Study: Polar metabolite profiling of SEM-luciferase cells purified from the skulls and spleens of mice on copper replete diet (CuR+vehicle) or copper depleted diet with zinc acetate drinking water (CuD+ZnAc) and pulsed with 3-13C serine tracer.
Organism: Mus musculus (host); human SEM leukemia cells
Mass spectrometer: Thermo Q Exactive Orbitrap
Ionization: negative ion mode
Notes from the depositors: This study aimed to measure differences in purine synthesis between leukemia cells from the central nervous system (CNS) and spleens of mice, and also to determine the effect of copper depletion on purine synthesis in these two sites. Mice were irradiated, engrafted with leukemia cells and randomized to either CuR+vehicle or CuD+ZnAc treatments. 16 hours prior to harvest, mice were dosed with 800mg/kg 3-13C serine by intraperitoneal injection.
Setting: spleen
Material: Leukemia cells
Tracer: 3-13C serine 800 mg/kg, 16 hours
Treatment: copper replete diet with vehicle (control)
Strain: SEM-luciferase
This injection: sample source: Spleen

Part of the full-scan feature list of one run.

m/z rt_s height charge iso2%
319.990 700 2.6e5 - -
440.087 700 2.6e5 - -
144.997 700 1.7e5 - -
365.038 701 8.5e5 - -
353.006 701 3.8e5 - -
156.004 701 2.0e5 - -
376.043 701 2.0e5 - -
171.140 701 1.9e5 - -
87.009 702 1.9e6 - -
288.988 702 1.3e6 - -
310.970 702 4.2e5 - -
431.015 702 3.6e5 - -
826.246 702 3.4e5 - -
246.043 702 3.1e5 - -
282.954 702 1.9e5 - -
434.039 702 1.8e5 - -
189.041 702 1.8e5 - -
125.025 703 3.9e6 - -
444.024 703 1.1e6 - -
293.998 703 8.4e5 - -
191.009 703 5.5e5 - -
539.985 703 5.4e5 - -
523.076 703 4.9e5 - -
463.968 703 3.6e5 - -
91.040 703 2.7e5 - -
513.091 703 1.9e5 - -
73.030 703 1.7e5 - -
333.047 705 3.3e6 1 -
294.994 705 2.7e6 1 -
390.038 705 2.3e6 - -
212.990 705 1.2e6 - -
308.979 705 1.2e6 - -
375.039 705 1.2e6 - -
180.522 705 5.4e5 - -
126.989 705 5.1e5 - -
602.901 705 4.6e5 - -
265.468 705 4.2e5 - -
337.042 705 3.2e5 - -
170.995 705 3.1e5 - -
213.002 706 7.7e5 - -
522.942 706 3.8e5 - -
396.974 706 2.0e5 - -
171.988 706 1.7e5 - -
252.960 707 1.7e6 - -
217.017 707 1.2e6 1 -
696.962 707 7.6e5 - -
231.000 707 7.3e5 - -
533.060 707 6.3e5 - -
547.937 707 4.8e5 - -
270.949 707 4.6e5 - -
374.043 707 4.0e5 - -
359.956 707 3.9e5 - -
580.930 707 2.9e5 - -
335.017 707 2.6e5 - -
171.103 707 2.5e5 - -
405.030 707 1.8e5 - -
493.948 708 4.0e6 2 -
443.022 708 3.0e6 - -
87.009 708 2.3e6 - -
273.465 708 1.8e6 2 -
111.020 708 1.4e6 - -
362.052 708 1.3e6 1 -
564.954 708 4.3e5 - -
966.935 708 3.8e5 - -
405.017 708 3.2e5 - -
562.986 708 3.1e5 - -
300.037 708 2.9e5 - -
274.464 708 2.6e5 - -
550.938 708 2.2e5 - -
78.959 709 3.4e6 - -
392.905 709 1.8e6 1 -
191.029 709 1.5e6 - -
135.987 709 1.5e6 - -
406.994 709 9.4e5 - -
158.926 709 8.1e5 - -
269.951 709 6.8e5 - -
240.978 709 5.0e5 - -
473.475 709 4.6e5 - -
425.004 709 4.4e5 - -
505.433 709 3.5e5 - -
139.004 709 2.9e5 - -
323.030 710 9.8e5 - -
407.029 710 7.0e5 - -
211.002 710 6.9e5 - -
703.929 710 5.3e5 - -
735.934 710 4.7e5 - -
166.055 710 4.5e5 - -
227.202 710 3.8e5 - -
137.036 710 3.4e5 - -
303.459 710 3.0e5 - -
290.969 712 1.8e6 - -
526.913 712 6.9e5 - -
96.978 712 5.0e5 - -
95.006 712 2.9e5 - -
98.991 713 5.0e5 - -
176.936 713 4.5e5 - -
226.181 713 3.6e5 - -
181.014 714 1.9e6 2 -
259.023 714 1.1e6 - -
207.015 714 6.9e5 - -
168.991 715 1.2e6 - -
226.019 715 1.2e6 - -
82.996 715 8.9e5 - -
265.956 715 4.9e5 - -
91.717 715 3.9e5 - -
154.002 716 3.3e6 - -
125.007 716 2.8e6 - -
359.027 716 1.2e6 - -
154.048 716 1.0e6 - -
277.057 716 8.3e5 - -
347.027 716 3.1e5 - -
125.995 717 3.5e6 - -
154.994 717 1.7e6 - -
301.532 717 9.2e5 - -
236.998 717 8.7e5 - -
241.012 717 5.9e5 - -
490.894 717 5.2e5 - -
92.998 717 4.7e5 - -
105.022 717 4.5e5 - -
344.978 718 1.6e6 - -
474.899 718 8.7e5 - -
154.985 718 7.5e5 - -
98.991 718 6.5e5 - -
141.990 718 2.8e5 - -
107.992 720 3.5e6 - -
604.072 720 3.5e6 - -
108.004 720 3.4e6 - -
154.997 720 3.1e6 - -
126.986 720 1.4e6 - -
360.972 720 6.7e5 - -
214.981 720 4.5e5 - -
354.063 720 4.4e5 - -
154.981 720 4.2e5 - -
111.987 720 3.8e5 - -
109.012 720 2.8e5 - -
98.490 721 3.7e6 - -
135.987 721 3.6e6 1 -
219.969 721 2.5e6 - -
155.977 721 9.7e5 - -
199.979 721 8.1e5 - -
286.935 721 7.2e5 - -
175.021 721 5.5e5 - -
91.717 721 5.4e5 - -
313.005 721 4.3e5 - -
151.994 722 4.2e6 - -
154.006 722 1.5e6 - -
421.064 722 1.1e6 - -
154.049 722 1.1e6 - -
154.009 722 8.4e5 - -
96.004 722 6.5e5 - -
258.985 722 4.3e5 - -
124.023 722 3.4e5 - -
197.995 723 4.3e6 - -
458.904 723 2.8e6 1 45
156.996 723 1.7e6 - -
247.010 723 1.2e6 - -
153.945 723 1.1e6 - -
164.018 723 9.3e5 - -
605.075 723 7.4e5 - -
156.004 723 7.3e5 - -
197.965 723 6.5e5 - -
95.014 723 6.5e5 - -
476.897 723 6.3e5 - -
197.955 723 6.2e5 - -
418.964 723 4.7e5 - -
154.004 724 3.4e6 - -
78.959 724 1.6e6 - -
184.986 724 1.2e6 - -
107.000 724 8.8e5 - -
167.989 724 6.6e5 - -
193.008 724 5.8e5 - -
161.036 724 5.5e5 - -
411.060 724 3.7e5 - -
138.002 724 3.6e5 - -
109.003 724 3.6e5 - -
139.994 725 4.4e6 - -
80.965 725 2.1e6 - -
107.996 725 1.2e6 - -
453.090 725 6.9e5 - -
321.047 725 5.9e5 - -
427.055 725 3.9e5 - -
102.028 725 3.0e5 - -
198.061 727 1.9e6 - -
126.986 727 1.4e6 - -
123.995 727 8.0e5 - -
109.995 727 5.0e5 - -
197.911 728 1.3e6 - -
372.972 728 5.9e5 - -
78.959 729 1.4e6 - -
410.048 729 5.4e5 - -
152.996 729 4.9e5 - -
178.993 729 4.9e5 - -
264.976 729 4.8e5 - -
177.041 729 4.0e5 - -
506.993 729 3.6e5 - -
281.481 729 3.5e5 - -
357.028 729 3.5e5 - -
138.990 729 3.1e5 - -
110.036 729 1.9e5 - -
503.946 730 2.4e6 1 -
